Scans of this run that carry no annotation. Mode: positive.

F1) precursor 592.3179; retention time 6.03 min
Product m/z	Rel. Int.
162.089	7.45
178.195	9.92
180.102	55.32
181.107	6.95
185.040	7.20
199.118	7.69
226.105	6.45
232.096	8.69
254.106	6.45
277.916	6.45
292.176	6.70
292.933	6.95
299.136	34.50
300.139	26.81
301.154	100.00
302.156	42.92
303.170	53.61
304.172	18.86
333.019	8.94
343.167	21.84
381.177	6.45
385.022	6.45
422.113	6.95
466.226	20.10
543.071	8.94
589.311	15.64
590.298	16.63
592.326	14.89

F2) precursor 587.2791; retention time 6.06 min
Product m/z	Rel. Int.
152.075	4.58
180.064	7.48
180.101	43.65
181.104	7.79
187.999	4.58
193.141	4.73
197.100	6.11
212.107	5.34
225.101	9.01
227.116	6.72
263.164	5.34
287.143	6.72
299.139	100.00
300.139	9.01
301.107	6.57
301.154	66.55
302.158	7.33
303.170	14.20
343.169	4.73
376.237	4.89
449.190	5.95
464.223	6.57
465.212	8.86
466.234	7.03
532.309	6.72
535.682	5.65
585.271	7.18
587.280	9.01

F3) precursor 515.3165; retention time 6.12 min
Product m/z	Rel. Int.
104.106	77.00
135.006	7.23
140.065	11.88
146.981	28.17
159.119	7.23
162.947	5.43
164.993	7.50
168.092	6.46
180.958	9.05
185.045	7.75
230.195	6.46
243.974	6.72
313.270	16.80
376.687	6.72
380.832	5.94
383.189	7.23
405.035	6.46
441.779	7.23
455.216	6.20
456.678	7.50
459.251	52.98
459.759	6.20
460.250	18.60
478.335	5.43
500.282	5.69
512.376	5.43
513.310	8.01
515.320	100.00

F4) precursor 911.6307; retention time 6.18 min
Product m/z	Rel. Int.
86.097	5.38
104.108	11.40
180.137	5.16
183.003	4.73
186.075	4.52
216.975	6.88
270.976	6.45
283.245	4.52
306.099	6.88
431.701	5.59
459.253	4.52
479.770	8.17
496.332	4.95
518.306	8.60
519.344	7.31
644.017	5.81
675.805	4.95
698.025	6.88
728.221	4.95
732.747	6.02
737.503	5.16
821.095	4.95
824.088	4.95
869.293	6.88
899.464	5.38
907.684	9.03
909.602	9.68
911.624	100.00

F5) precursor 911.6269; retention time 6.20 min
Product m/z	Rel. Int.
104.106	5.11
105.114	4.32
154.074	4.52
164.932	4.13
165.053	4.32
258.117	7.46
266.875	4.71
301.095	4.32
317.039	4.91
328.030	6.29
353.076	4.52
405.840	4.52
459.244	8.84
517.486	5.11
518.322	8.45
528.309	5.70
534.972	5.89
566.246	4.91
569.315	4.52
576.297	4.71
613.295	4.91
721.966	5.11
763.177	4.52
843.148	6.29
858.460	4.32
908.046	6.88
909.694	6.68
911.629	100.00

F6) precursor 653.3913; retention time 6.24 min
Product m/z	Rel. Int.
87.043	7.42
261.042	7.42
280.084	7.93
301.163	6.65
323.002	6.14
324.017	6.40
337.106	9.72
345.307	6.40
345.657	9.46
353.032	6.90
383.177	5.88
433.209	7.42
441.230	6.40
442.773	6.65
468.997	7.67
485.997	7.16
495.261	6.40
525.289	6.65
536.014	9.72
568.274	6.14
589.318	7.93
595.385	18.66
626.387	6.65
629.340	6.14
636.525	6.40
650.400	8.95
651.322	6.90
653.391	100.00

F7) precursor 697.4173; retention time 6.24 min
Product m/z	Rel. Int.
118.971	10.38
125.007	7.55
156.075	6.92
188.922	7.55
223.126	7.86
227.020	8.81
266.286	9.12
268.012	7.23
308.951	8.18
332.032	8.49
332.147	6.60
390.192	6.60
441.223	10.69
459.261	8.18
471.232	6.60
475.216	6.60
477.661	10.06
507.177	8.81
535.519	7.55
552.544	10.06
560.795	13.83
607.183	7.55
611.273	6.92
639.415	8.81
655.256	8.49
665.462	6.60
678.627	10.06
697.410	100.00

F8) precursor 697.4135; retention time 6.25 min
Product m/z	Rel. Int.
104.103	3.48
105.112	3.91
144.049	5.07
145.054	5.22
185.043	3.33
199.093	4.35
226.937	4.35
238.958	4.06
258.102	4.35
293.238	4.93
367.116	3.77
391.258	3.62
432.157	4.06
463.248	4.06
531.968	5.07
552.537	4.64
553.545	11.16
584.217	3.62
597.253	3.77
612.307	3.91
612.848	5.07
620.027	4.93
639.405	16.24
649.989	7.97
650.197	4.64
658.101	3.62
694.573	4.93
697.413	100.00

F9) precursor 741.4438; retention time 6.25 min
Product m/z	Rel. Int.
75.044	5.35
161.000	6.00
195.060	6.64
244.093	5.35
247.195	5.78
263.072	5.57
268.147	5.57
286.921	7.07
291.235	6.21
327.983	4.93
341.068	5.78
383.030	5.35
407.332	6.43
456.009	5.57
564.140	6.00
615.092	7.07
645.323	6.00
650.048	5.14
655.336	10.71
658.393	5.78
661.023	5.57
662.033	4.93
678.441	5.14
683.442	8.35
700.438	5.57
721.884	5.78
738.516	8.35
741.441	100.00

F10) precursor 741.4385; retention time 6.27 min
Product m/z	Rel. Int.
104.107	9.93
132.885	6.01
141.111	7.62
198.063	6.46
198.966	6.23
219.033	7.16
297.676	6.93
306.291	7.16
315.282	6.46
340.661	6.46
346.150	5.08
388.049	5.31
397.089	6.01
405.178	6.93
484.479	5.54
488.353	6.70
515.996	5.77
584.620	6.01
613.331	5.77
622.060	5.77
648.355	6.70
683.441	11.55
717.992	5.77
720.481	6.93
737.496	9.24
739.474	6.01
739.913	5.31
741.439	100.00

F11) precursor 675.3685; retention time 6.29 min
Product m/z	Rel. Int.
89.060	8.56
135.082	6.95
147.062	8.56
161.137	6.41
177.107	5.88
184.076	16.85
187.145	5.88
218.927	8.29
229.946	8.83
247.208	11.23
256.261	7.22
300.147	8.02
309.180	6.95
357.010	6.15
361.190	7.22
383.277	7.49
397.014	6.41
429.676	7.22
452.918	9.36
475.214	6.95
536.546	5.88
565.121	6.68
573.287	6.41
590.270	8.29
609.038	6.95
618.346	6.41
631.412	8.02
675.369	100.00

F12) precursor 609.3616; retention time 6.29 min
Product m/z	Rel. Int.
169.103	1.69
202.041	2.34
202.082	1.69
204.089	1.95
220.933	2.01
229.111	1.95
243.119	1.95
259.168	1.82
263.177	2.08
313.146	2.01
320.317	1.69
324.224	1.82
359.158	2.21
401.934	1.69
463.222	2.01
509.419	2.27
511.259	1.82
519.174	1.82
551.274	2.34
551.358	12.35
559.973	2.60
561.535	1.82
569.263	1.82
573.209	1.88
574.934	2.73
606.422	3.57
607.404	2.66
609.362	100.00

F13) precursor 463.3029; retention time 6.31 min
Product m/z	Rel. Int.
95.087	7.10
147.115	3.64
151.078	3.47
165.091	13.17
166.093	8.84
167.100	4.51
171.101	4.16
186.083	6.93
207.184	4.33
225.014	6.41
287.133	5.37
294.298	3.29
301.030	3.64
322.311	3.64
323.230	3.29
332.268	4.16
339.748	4.16
345.195	3.47
345.241	8.49
366.144	3.99
416.450	3.64
417.776	3.29
423.088	5.89
425.198	5.03
433.171	3.29
452.299	4.85
460.302	7.62
463.303	100.00

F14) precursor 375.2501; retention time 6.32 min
Product m/z	Rel. Int.
81.069	6.35
285.168	10.79
291.139	6.03
334.761	5.08
336.860	6.67
345.270	6.98
347.358	10.47
355.315	12.06
375.255	100.00

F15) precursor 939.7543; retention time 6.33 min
Product m/z	Rel. Int.
321.216	4.54
339.221	37.26
340.224	5.59
345.240	13.50
357.232	41.72
358.237	12.01
375.242	21.42
639.488	100.00
640.490	40.75
641.490	8.63

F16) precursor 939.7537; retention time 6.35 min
Product m/z	Rel. Int.
321.211	8.73
323.252	7.35
339.222	23.86
340.231	5.56
345.242	6.40
357.231	57.91
358.233	8.14
375.240	15.49
376.246	6.28
639.487	100.00
640.487	47.07
641.494	5.02

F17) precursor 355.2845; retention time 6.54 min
Product m/z	Rel. Int.
90.971	7.01
95.086	6.37
125.075	7.32
125.119	6.37
162.013	8.60
164.005	5.73
214.992	12.74
250.792	5.10
267.969	7.01
271.257	5.10
285.109	5.73
313.191	9.55
313.291	15.92
329.286	7.01
331.297	7.32
350.206	12.10
353.039	8.28
355.281	100.00

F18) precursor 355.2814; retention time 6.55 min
Product m/z	Rel. Int.
80.945	4.28
95.013	4.68
135.085	4.48
136.012	5.09
184.078	4.07
190.055	3.46
214.110	3.46
239.218	4.28
258.039	6.52
286.995	5.29
288.917	4.07
300.902	5.70
303.057	3.87
303.861	3.67
313.188	4.48
331.309	10.39
332.088	5.09
333.292	4.28
338.343	4.68
353.243	4.89
353.320	5.29
355.280	100.00

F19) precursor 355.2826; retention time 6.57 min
Product m/z	Rel. Int.
75.026	4.20
95.013	4.00
162.021	3.20
230.148	6.40
232.903	5.80
278.217	4.20
287.143	4.20
290.881	3.40
295.287	5.20
308.184	3.80
313.215	5.40
313.292	10.20
314.287	3.60
320.996	8.20
331.713	5.20
332.305	3.40
338.322	4.00
349.314	3.60
353.274	12.60
355.281	100.00

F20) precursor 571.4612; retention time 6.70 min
Product m/z	Rel. Int.
89.058	27.59
116.067	41.36
133.089	24.13
136.072	25.28
149.132	26.43
155.008	24.13
164.014	59.75
167.979	24.13
173.790	25.28
177.106	36.78
242.110	37.93
245.012	28.73
252.878	35.63
272.021	27.59
296.128	26.43
307.175	31.02
313.264	40.22
314.262	26.43
371.229	100.00
405.032	27.59
405.669	25.28
435.330	25.28
445.258	32.17
496.487	49.41
498.270	29.88
513.432	32.17
554.463	37.93
555.287	33.32

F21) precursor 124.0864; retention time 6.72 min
Product m/z	Rel. Int.
83.061	9.81
124.087	100.00

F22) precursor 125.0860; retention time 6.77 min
Product m/z	Rel. Int.
83.060	41.08
84.048	37.51
84.960	100.00
102.945	32.15
107.057	41.08
114.029	67.85

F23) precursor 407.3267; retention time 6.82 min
Product m/z	Rel. Int.
80.946	12.35
84.082	6.93
129.963	6.02
147.090	9.64
148.921	5.72
154.987	7.53
163.065	9.94
164.098	7.53
230.063	6.63
233.979	6.63
243.088	7.83
245.159	7.83
252.188	6.02
269.068	6.02
299.197	6.93
303.194	6.63
331.221	8.44
333.336	5.42
343.312	18.98
348.206	9.34
361.323	12.05
371.305	15.06
378.065	9.64
379.723	7.83
380.019	10.85
383.151	6.32
405.335	14.16
407.328	100.00

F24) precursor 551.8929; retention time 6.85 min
Product m/z	Rel. Int.
82.944	57.14
88.038	52.38
109.100	57.14
114.088	76.16
125.028	78.57
159.125	83.32
175.098	73.81
207.996	59.54
213.952	52.38
291.213	50.00
310.023	71.41
327.119	59.54
341.305	73.81
366.285	59.54
369.341	83.32
372.211	61.89
477.814	42.86
485.846	100.00
493.171	50.00
494.852	45.24
509.244	57.14
511.350	47.62
516.308	50.00
517.290	54.78
519.546	52.38
547.065	45.24
549.328	71.41
549.542	52.38

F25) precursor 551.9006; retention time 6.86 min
Product m/z	Rel. Int.
117.090	57.13
123.014	41.06
156.178	41.06
177.133	42.85
179.978	66.06
184.079	60.69
201.162	44.65
203.178	35.72
231.038	41.06
233.175	42.85
244.165	100.00
245.009	57.13
294.214	46.44
343.228	39.28
349.260	53.56
356.067	37.50
375.286	37.50
418.294	39.28
450.766	44.65
467.137	46.44
507.121	37.50
508.992	44.65
509.419	42.85
509.472	51.81
531.000	42.85
543.887	48.22
545.412	42.85
549.376	53.56

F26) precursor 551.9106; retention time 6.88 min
Product m/z	Rel. Int.
88.042	55.18
117.091	98.29
155.022	48.27
173.018	43.12
186.126	100.00
195.084	50.00
215.165	34.47
226.958	48.27
244.158	62.06
261.886	48.27
262.192	39.65
270.065	48.27
275.953	34.47
291.211	43.12
314.212	34.47
360.250	60.35
361.190	50.00
369.339	36.21
371.871	43.12
390.256	37.94
395.302	51.71
448.123	39.65
451.248	46.56
465.471	37.94
549.303	41.38
549.363	70.70
550.391	77.59
551.903	43.12

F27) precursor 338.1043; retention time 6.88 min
Product m/z	Rel. Int.
76.041	100.00
118.088	94.10
181.082	61.77
192.079	82.36
230.882	52.95
235.170	64.72
279.235	88.27
281.174	85.28
296.151	47.05

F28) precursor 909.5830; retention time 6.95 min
Product m/z	Rel. Int.
109.031	11.04
126.052	8.70
146.981	9.36
202.893	8.36
220.937	8.03
226.956	8.36
236.940	14.72
264.277	7.03
273.094	7.69
286.108	11.37
317.065	8.36
368.058	7.03
372.869	8.03
475.155	9.36
498.265	9.36
513.603	7.03
529.354	7.03
577.346	8.36
617.436	8.03
662.029	7.03
662.252	8.03
752.134	7.03
820.583	7.69
861.868	7.03
863.563	14.72
903.015	8.70
905.644	11.37
909.580	100.00

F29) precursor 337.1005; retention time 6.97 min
Product m/z	Rel. Int.
80.946	3.65
83.082	4.81
95.089	6.35
109.097	4.42
111.119	4.61
244.093	4.04
290.149	9.04
294.004	3.65
296.320	4.81
321.307	10.38
335.113	5.00
335.145	3.65
335.190	6.15
335.219	5.00
335.342	5.38
337.103	100.00

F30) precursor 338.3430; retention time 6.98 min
Product m/z	Rel. Int.
86.095	53.08
97.104	46.95
103.051	46.95
107.090	100.00
152.885	48.97
162.951	40.83
170.155	44.90
184.071	32.65
184.166	34.70
190.966	65.30
203.033	57.15
222.111	34.70
226.219	59.20
237.218	61.25
240.168	67.35
251.124	44.90
274.190	71.45
276.937	34.70
280.122	53.08
283.179	81.65
284.177	38.77
322.128	46.95
330.307	63.25

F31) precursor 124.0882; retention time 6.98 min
Product m/z	Rel. Int.
99.078	4.05
124.087	100.00

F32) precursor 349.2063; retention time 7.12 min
Product m/z	Rel. Int.
109.028	65.64
114.138	68.73
133.082	78.12
219.115	100.00
225.110	50.00
255.132	75.03
280.291	56.24
288.908	59.39
313.238	56.24
329.138	71.88
333.133	65.64
347.217	78.12
347.275	68.73

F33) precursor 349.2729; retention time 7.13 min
Product m/z	Rel. Int.
86.095	4.87
126.947	3.70
147.115	3.90
150.131	4.87
184.082	3.90
185.080	4.29
285.174	3.51
290.144	3.51
307.121	3.12
316.776	5.07
320.217	4.29
347.083	4.68
347.182	3.12
349.272	100.00

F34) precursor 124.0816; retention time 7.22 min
Product m/z	Rel. Int.
84.034	100.00
84.055	89.24
115.957	78.55
115.971	82.15

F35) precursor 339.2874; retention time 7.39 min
Product m/z	Rel. Int.
85.028	5.17
95.003	3.25
178.080	4.28
202.989	3.25
212.888	2.95
214.259	5.17
217.185	4.28
241.212	3.10
264.270	3.25
284.189	5.02
318.293	2.66
320.703	2.51
329.736	3.69
337.107	80.96
337.201	4.28
337.275	12.11
339.285	100.00

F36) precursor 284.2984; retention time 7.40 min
Product m/z	Rel. Int.
83.086	9.32
97.101	5.37
101.060	8.76
113.059	5.65
137.097	7.06
139.109	9.04
178.873	4.52
224.208	5.08
242.246	10.45
243.254	13.56
284.295	100.00

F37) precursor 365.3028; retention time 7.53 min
Product m/z	Rel. Int.
98.985	6.10
171.057	3.70
184.893	5.66
229.198	3.92
344.243	4.36
363.105	6.97
363.290	32.69
365.301	100.00

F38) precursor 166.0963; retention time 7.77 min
Product m/z	Rel. Int.
97.086	8.63
102.970	5.36
115.964	6.25
119.956	5.06
124.085	63.09
125.080	13.10
166.097	100.00

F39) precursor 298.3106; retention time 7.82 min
Product m/z	Rel. Int.
80.947	4.31
88.033	3.15
98.918	3.65
100.082	3.81
109.026	2.65
116.101	3.48
125.093	4.15
137.102	4.81
160.085	3.81
183.143	5.14
184.873	3.32
192.874	3.15
223.849	5.47
233.905	3.48
240.038	4.31
252.844	3.98
256.263	13.60
282.100	3.15
283.164	3.32
284.203	3.32
288.098	4.81
291.223	5.31
298.308	100.00

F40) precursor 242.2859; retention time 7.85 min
Product m/z	Rel. Int.
107.969	64.53
161.132	80.69
184.887	100.00
202.995	80.69
221.005	96.82
225.158	67.75
226.138	67.75
228.876	83.88

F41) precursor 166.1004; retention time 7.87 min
Product m/z	Rel. Int.
84.043	5.75
107.057	10.86
122.075	11.50
123.095	13.73
124.088	78.91
125.086	10.54
149.069	9.58
150.070	8.31
150.987	7.99
166.097	100.00

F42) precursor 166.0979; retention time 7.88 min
Product m/z	Rel. Int.
81.044	8.65
124.085	60.01
125.070	7.57
125.085	17.57
150.060	6.22
166.100	100.00

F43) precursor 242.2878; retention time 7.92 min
Product m/z	Rel. Int.
85.102	8.31
115.967	6.77
146.064	5.54
149.071	8.92
158.067	9.84
203.093	6.46
214.134	9.23
242.285	100.00

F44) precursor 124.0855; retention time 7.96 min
Product m/z	Rel. Int.
83.060	3.66
102.955	1.88
107.063	1.72
115.964	0.94
124.087	100.00

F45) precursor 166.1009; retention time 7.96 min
Product m/z	Rel. Int.
107.061	10.43
112.089	4.91
124.085	100.00
125.081	6.13
133.973	7.06
134.980	6.44
136.071	7.36
150.056	7.36
166.099	71.78

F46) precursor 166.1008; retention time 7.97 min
Product m/z	Rel. Int.
80.946	4.82
107.057	4.05
115.965	4.24
120.078	3.85
124.087	77.25
125.074	5.20
137.105	6.16
166.098	100.00

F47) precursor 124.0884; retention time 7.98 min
Product m/z	Rel. Int.
83.058	3.31
115.969	2.20
124.087	100.00

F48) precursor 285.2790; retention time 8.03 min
Product m/z	Rel. Int.
85.099	11.52
89.059	7.79
90.972	6.23
95.068	8.10
95.083	7.17
98.101	6.54
101.060	8.72
107.067	9.97
109.103	9.34
111.068	6.54
117.088	8.10
125.091	11.52
135.115	8.10
146.974	7.17
163.149	6.85
178.154	5.61
187.142	7.79
191.049	8.10
201.176	11.21
202.189	7.17
210.212	8.41
210.884	6.85
211.107	7.48
229.224	9.03
244.235	5.61
248.244	5.61
283.276	5.61
285.276	100.00

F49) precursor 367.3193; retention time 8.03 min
Product m/z	Rel. Int.
95.083	6.72
136.090	6.20
145.100	4.91
183.057	6.46
209.085	5.17
221.116	7.50
228.957	6.72
263.191	6.20
272.874	6.46
284.806	4.39
309.066	4.91
313.111	6.46
333.103	4.91
360.249	5.17
365.141	46.00
365.300	6.72
367.314	100.00

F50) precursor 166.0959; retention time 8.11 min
Product m/z	Rel. Int.
121.077	4.69
123.089	10.62
124.087	60.99
125.069	13.83
125.088	10.13
151.010	5.18
166.098	100.00

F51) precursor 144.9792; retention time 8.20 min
Product m/z	Rel. Int.
104.045	9.77
121.965	100.00
121.996	6.17
122.969	8.48
123.970	6.17
131.961	10.54

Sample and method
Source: Homo sapiens
Mass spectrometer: impact
Study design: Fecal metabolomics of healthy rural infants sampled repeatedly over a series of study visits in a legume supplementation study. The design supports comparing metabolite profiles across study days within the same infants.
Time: day 6
Method: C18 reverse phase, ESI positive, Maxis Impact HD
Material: feces
Extract: ethanol-water (9:1)
Clinical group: healthy
Dataset: Malawi Legume Study
MassIVE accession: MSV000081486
